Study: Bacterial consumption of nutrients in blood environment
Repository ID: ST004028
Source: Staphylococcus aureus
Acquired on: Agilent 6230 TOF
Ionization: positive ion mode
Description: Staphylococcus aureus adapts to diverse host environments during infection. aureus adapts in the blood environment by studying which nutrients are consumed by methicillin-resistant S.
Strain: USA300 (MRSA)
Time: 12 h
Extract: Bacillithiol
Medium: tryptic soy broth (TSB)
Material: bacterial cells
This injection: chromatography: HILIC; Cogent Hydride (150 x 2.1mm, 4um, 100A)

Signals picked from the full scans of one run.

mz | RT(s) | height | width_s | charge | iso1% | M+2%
159.083 | 527 | 1.4e4 | 9 | - | - | -
246.213 | 527 | 1.3e4 | 57 | - | - | -
414.217 | 527 | 1.3e4 | 9 | - | - | -
238.128 | 527 | 1.0e4 | 14 | - | - | -
436.203 | 527 | 9.0e3 | 17 | - | - | -
437.224 | 527 | 8.1e3 | 21 | - | - | -
458.388 | 527 | 7.0e3 | 162 | - | - | -
189.061 | 527 | 6.8e3 | 24 | - | - | -
108.081 | 527 | 5.8e3 | 14 | - | - | -
254.090 | 528 | 3.3e4 | 14 | 1 | 16 | -
241.107 | 528 | 1.6e4 | 29 | - | - | -
233.074 | 528 | 1.1e4 | 22 | - | - | -
248.168 | 528 | 8.9e3 | 17 | - | - | -
124.009 | 528 | 8.3e3 | 29 | - | - | -
189.049 | 528 | 6.8e3 | 22 | - | - | -
469.187 | 528 | 6.5e3 | 25 | - | - | -
312.111 | 528 | 6.4e3 | 17 | - | - | -
143.058 | 528 | 6.4e3 | 19 | - | - | -
108.071 | 528 | 5.8e3 | 29 | - | - | -
89.054 | 530 | 1.0e4 | 29 | - | - | -
267.088 | 530 | 8.7e3 | 10 | - | - | -
765.272 | 530 | 7.6e3 | 35 | 1 | 56 | -
98.912 | 530 | 6.5e3 | 29 | - | - | -
370.220 | 530 | 6.4e3 | 26 | - | - | -
86.089 | 530 | 6.2e3 | 26 | - | - | -
329.274 | 530 | 5.5e3 | 10 | - | - | -
131.111 | 531 | 4.7e4 | 26 | - | - | -
299.043 | 531 | 4.2e4 | 29 | 1 | 12 | -
516.243 | 531 | 2.9e4 | 28 | - | - | -
338.341 | 531 | 1.2e4 | 29 | - | - | -
281.081 | 531 | 8.7e3 | 9 | - | - | -
515.163 | 531 | 8.2e3 | 29 | - | - | -
265.177 | 531 | 7.5e3 | 15 | - | - | -
537.146 | 531 | 7.3e3 | 29 | - | - | -
73.066 | 531 | 6.4e3 | 29 | - | - | -
416.283 | 531 | 5.6e3 | 24 | - | - | -
179.088 | 532 | 3.8e4 | 29 | - | - | -
484.255 | 532 | 2.7e4 | 29 | - | - | -
186.218 | 532 | 2.6e4 | 29 | - | - | -
328.284 | 532 | 2.5e4 | 29 | - | - | -
